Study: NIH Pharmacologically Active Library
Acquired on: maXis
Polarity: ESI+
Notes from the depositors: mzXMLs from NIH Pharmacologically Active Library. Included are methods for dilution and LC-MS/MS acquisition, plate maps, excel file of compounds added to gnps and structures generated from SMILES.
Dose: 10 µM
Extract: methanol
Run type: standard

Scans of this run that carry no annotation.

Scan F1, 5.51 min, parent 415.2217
118.9925;19.3
119.0685;29.2
119.0873;100.0
120.0979;25.2
133.0658;28.7
135.0797;25.7
143.0898;18.3
147.1126;18.3
155.0256;18.8
159.0309;19.3
233.1864;25.2
259.1070;25.2
265.1520;19.3
303.0624;24.3
315.9824;19.8
317.1367;24.3
335.1456;21.8
376.2115;19.3

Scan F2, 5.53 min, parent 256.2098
117.1133;15.5
127.0532;15.8
131.0004;10.1
149.0623;15.2
154.0630;12.2
156.0823;18.8
158.0976;16.4
167.9084;11.3
169.0838;9.2
170.0971;13.1
171.0330;12.2
171.1051;100.0
172.0743;9.8
176.9396;13.7
184.1107;33.9
197.1120;12.8
211.1139;10.1
224.1429;16.1

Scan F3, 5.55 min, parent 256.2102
96.0530;17.4
110.9650;16.5
130.8841;19.0
137.8859;22.3
148.8168;23.1
149.1326;16.5
156.1052;18.2
157.0840;16.9
170.0945;31.8
171.1036;100.0
184.1084;33.5
185.1198;17.4
194.9272;16.9
196.1054;19.0
208.1055;17.4
215.0241;14.9
224.1427;14.5
234.9492;14.5

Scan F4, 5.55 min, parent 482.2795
116.0712;27.5
125.0977;16.9
133.0631;27.5
221.0368;21.7
224.1516;22.8
228.1918;100.0
229.1984;55.0
262.1334;21.7
273.0098;18.0
306.1989;18.5
322.0429;20.1
333.2320;18.5
351.0783;22.2
357.0779;29.1
377.7761;23.3
392.4731;18.0
396.1406;25.4
429.2354;24.9

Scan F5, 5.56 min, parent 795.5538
211.1427;78.5
227.0603;86.3
268.9212;80.4
268.9701;70.6
326.9330;76.5
374.9845;74.5
396.1406;74.5
404.8273;80.4
458.1714;74.5
482.7761;96.1
485.2106;88.3
486.0308;100.0
536.7756;70.6
604.2653;72.5
641.2839;80.4
718.9798;86.3
780.4821;92.2
793.5641;78.5

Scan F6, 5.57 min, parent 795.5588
126.9209;12.9
133.9831;14.8
343.1324;9.6
363.9217;9.6
409.8286;10.1
413.1715;10.1
463.2683;10.1
467.2178;10.1
486.1497;10.1
512.8135;9.6
538.8023;10.4
619.2998;11.0
684.3356;9.6
690.6081;12.3
771.7499;10.7
787.6720;11.2
793.5760;10.7
795.5480;100.0

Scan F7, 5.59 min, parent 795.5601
135.0010;79.7
183.0354;66.1
191.0703;78.0
226.9466;86.4
343.1325;66.1
384.2566;66.1
466.5341;69.5
473.8015;79.7
475.1151;74.6
535.9235;100.0
556.4680;96.6
567.4136;66.1
587.1673;71.2
648.8721;89.9
669.0678;79.7
671.9126;67.8
680.9608;69.5
751.2809;72.9

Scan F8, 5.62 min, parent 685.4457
166.9194;85.7
189.0288;60.7
215.1730;66.1
225.0823;100.0
297.9524;87.5
315.2183;64.3
331.1932;75.0
352.0000;73.2
413.2520;60.7
437.1806;76.8
438.2174;98.2
451.2537;62.5
534.7394;92.9
544.8429;71.4
636.7256;73.2
675.8901;64.3
677.8733;80.4
683.3512;62.5

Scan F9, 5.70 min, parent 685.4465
179.1010;79.6
243.1279;75.5
294.8925;77.5
373.2061;73.4
377.1536;87.8
380.2405;85.7
417.3405;77.5
419.2170;89.8
421.2079;87.8
421.3305;100.0
427.8058;83.6
435.8376;93.8
440.2196;81.6
449.1929;85.7
532.1561;81.6
551.0579;77.5
580.5110;73.4
683.4033;73.4

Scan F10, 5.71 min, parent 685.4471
133.9829;69.6
174.1232;78.5
209.9413;67.8
274.1125;92.8
284.6879;85.7
289.0093;80.4
289.1135;73.2
291.1890;67.8
321.1327;83.9
354.2289;80.4
426.8059;83.9
462.1247;67.8
463.5548;69.6
466.4131;100.0
535.7385;83.9
595.3015;82.1
606.0081;82.1
683.9026;76.8

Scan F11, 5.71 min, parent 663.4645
327.0824;37.3
331.0773;20.0
383.1404;45.8
384.1398;31.5
407.8843;19.2
431.8536;24.6
435.3473;19.2
439.1969;80.4
440.1988;28.5
441.2153;33.5
495.2673;100.0
496.2736;73.4
537.2459;22.3
551.3254;33.1
551.3785;20.4
552.3341;35.0
607.3857;26.5
661.8943;21.2

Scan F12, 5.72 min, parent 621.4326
79.9820;58.0
174.0602;100.0
288.0863;82.2
302.9165;59.7
326.0447;56.4
327.7612;56.4
333.9662;62.9
339.2315;62.9
375.1887;58.0
386.3618;85.5
400.8525;72.6
407.1652;59.7
407.1973;67.7
478.6697;62.9
553.4103;64.5
603.0134;56.4
614.0946;54.8
619.3486;61.3

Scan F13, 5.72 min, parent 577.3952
120.0454;14.7
142.1271;24.5
166.0180;17.0
166.1565;15.2
189.1108;13.0
233.0797;17.0
240.9140;13.8
253.2264;27.7
268.8917;23.7
286.1169;13.8
292.8998;16.5
310.1994;17.4
366.0505;14.3
430.0274;16.5
509.2540;17.0
551.2726;18.3
564.4205;17.9
577.3945;100.0

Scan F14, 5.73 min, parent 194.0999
92.0465;43.6
93.1093;43.6
118.8817;46.5
120.0934;45.5
121.0288;50.5
136.0783;41.6
144.0723;47.5
144.9863;54.5
145.0126;53.5
152.0601;98.0
154.0728;64.3
165.0670;100.0
166.0668;67.3
169.0630;46.5
173.1556;47.5
178.0558;96.0
178.0741;48.5
179.0738;76.2

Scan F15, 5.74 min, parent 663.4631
146.9315;12.0
226.9614;14.6
251.0490;17.2
261.1966;13.0
327.0777;42.3
328.0698;11.5
383.1414;34.5
424.2565;12.0
438.3050;11.7
439.1970;56.6
440.2076;33.4
495.2666;100.0
495.9578;12.3
496.2633;37.1
551.3238;28.7
552.3099;17.2
553.3168;13.6
607.3850;21.9

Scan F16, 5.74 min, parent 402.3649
118.8513;34.0
169.0604;34.9
188.0204;34.9
189.0534;31.1
193.0423;53.8
204.9336;40.6
240.0992;31.1
254.1521;43.4
255.1526;26.4
283.0349;39.6
283.2585;100.0
284.2741;35.8
314.0780;33.0
314.8969;39.6
323.2191;27.4
360.2478;33.0
366.4468;36.8
399.3080;39.6

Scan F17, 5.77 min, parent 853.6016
107.9727;87.0
147.8570;100.0
156.9544;81.5
194.0994;79.6
245.9353;70.4
288.7997;74.1
303.9776;79.6
368.1901;74.1
397.1476;72.2
465.0218;98.2
471.0499;75.9
486.9265;83.3
607.1997;79.6
627.9675;83.3
641.0724;79.6
676.0146;72.2
710.3501;77.8
719.9197;74.1

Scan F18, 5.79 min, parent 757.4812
161.0223;55.3
177.1090;45.9
243.1125;55.3
261.9274;61.2
289.1144;50.6
295.9428;43.5
322.9258;45.9
371.1673;100.0
407.1778;58.8
408.1822;69.4
409.1760;44.7
443.1268;44.7
456.7924;47.0
468.8710;55.3
482.8813;43.5
483.8308;49.4
539.3104;56.5
584.9939;44.7

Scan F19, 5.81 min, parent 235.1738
91.0544;13.1
105.0744;15.6
106.0846;13.1
107.0500;34.8
121.0288;15.6
123.0427;13.4
130.9912;14.3
131.0857;14.3
134.1006;17.7
135.0406;14.0
135.0829;26.2
139.8844;13.4
144.0532;14.0
163.0731;20.4
175.1175;13.7
179.1066;100.0
203.1058;13.4
220.1324;13.7

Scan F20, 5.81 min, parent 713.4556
133.0608;77.3
220.0792;90.5
227.1204;86.8
257.1786;75.5
269.1956;77.3
323.0797;88.6
375.1967;81.1
385.2440;73.6
391.1732;88.6
397.8817;75.5
407.1776;83.0
470.7779;77.3
517.3076;81.1
517.7513;100.0
620.7814;98.1
626.8310;94.3
634.8642;81.1
651.2262;77.3

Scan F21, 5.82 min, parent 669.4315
113.0567;47.9
155.0651;100.0
171.0608;47.9
199.0868;44.8
232.0449;45.8
271.1551;45.8
279.8996;43.7
309.1175;43.7
313.6938;62.5
355.8718;58.3
362.6659;53.1
419.2049;46.9
419.2498;47.9
435.2438;55.2
477.2907;43.7
605.5286;58.3
606.2585;43.7
613.8190;43.7

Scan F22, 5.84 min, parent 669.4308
162.1306;52.3
230.1860;100.0
231.1940;53.4
272.0508;64.8
274.1492;51.1
293.0638;46.6
300.8595;46.6
331.1684;51.1
340.6523;56.8
343.1400;64.8
358.9010;45.5
370.8802;44.3
384.2528;47.7
403.7794;45.5
437.8224;72.7
443.1985;57.9
452.2569;45.5
667.2314;55.7

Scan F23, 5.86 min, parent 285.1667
82.1017;12.6
95.0453;9.7
105.0683;10.5
108.0224;8.7
117.0722;9.1
118.0716;9.5
121.1274;11.4
132.0953;9.7
145.1015;11.2
147.1172;33.9
154.0162;8.9
158.9330;8.9
173.0352;100.0
185.1221;28.2
186.1260;8.3
195.9263;10.3
214.1643;10.3
229.0955;11.0

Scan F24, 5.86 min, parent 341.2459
106.0647;6.0
118.0651;5.7
133.0672;6.3
146.0951;6.9
161.0226;5.4
161.0596;12.8
162.1261;11.7
163.1322;5.5
172.1109;5.2
174.1278;34.3
175.1299;6.1
178.0496;10.9
189.0537;12.8
204.1361;6.1
206.0811;13.0
230.1911;100.0
231.1927;21.2
275.1474;5.3

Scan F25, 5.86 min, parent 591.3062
132.9507;10.0
155.0380;7.6
198.1109;7.9
199.9669;7.6
263.1239;7.4
269.9604;7.0
285.0208;9.8
306.8613;10.0
307.1443;100.0
307.2263;6.8
308.1505;16.5
325.1401;7.8
345.2335;7.0
353.1440;7.6
436.0998;7.9
471.3008;7.2
483.7567;8.9
567.2950;8.1

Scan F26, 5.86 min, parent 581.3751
139.0688;9.6
156.0756;11.2
171.0659;18.8
199.0982;11.9
217.1044;9.8
243.1251;9.6
245.0965;11.2
245.1433;12.1
333.1488;12.5
347.1814;10.1
355.9809;11.0
361.2235;10.3
376.2115;10.5
509.2772;14.5
517.0092;15.2
520.8630;11.2
521.8309;11.4
581.3701;100.0

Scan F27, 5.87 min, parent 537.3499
127.0353;87.1
138.1433;83.9
141.0473;74.2
142.0513;74.2
155.0718;90.3
183.1054;100.0
188.0643;67.8
199.0938;71.0
213.9371;72.6
218.0850;69.4
228.1325;74.2
285.9995;79.1
289.2195;88.7
307.1961;77.4
360.3729;88.7
419.0829;69.4
493.2008;74.2
513.2554;69.4

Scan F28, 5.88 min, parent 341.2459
53.0056;7.3
92.8963;6.1
98.0710;6.8
117.0688;6.2
157.8684;5.6
162.1287;12.9
163.0695;6.0
172.1090;14.5
173.1138;6.1
174.1287;14.5
175.1334;10.6
178.0812;5.8
185.0251;5.7
189.0513;8.2
206.0829;9.0
230.1911;100.0
231.1906;14.7
274.1458;6.4

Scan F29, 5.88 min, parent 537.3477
125.0600;94.4
132.0869;83.3
155.0676;88.9
171.0721;72.2
190.8942;87.0
194.9190;83.3
219.0883;68.5
223.9850;70.3
250.1765;70.3
301.7782;72.2
307.8591;75.9
308.1350;94.4
321.1259;75.9
324.9714;77.8
356.4391;75.9
391.8270;74.1
476.2652;100.0
526.9764;68.5

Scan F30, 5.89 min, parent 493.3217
111.0385;73.2
142.0634;91.0
147.1102;87.5
155.0681;76.8
168.9622;66.1
171.0658;100.0
182.9787;89.3
200.1104;66.1
213.0588;71.4
213.1402;82.1
232.0929;64.2
299.1597;78.5
357.1402;91.0
383.1329;91.0
385.1582;83.9
388.0815;78.5
404.1751;67.8
417.7068;75.0
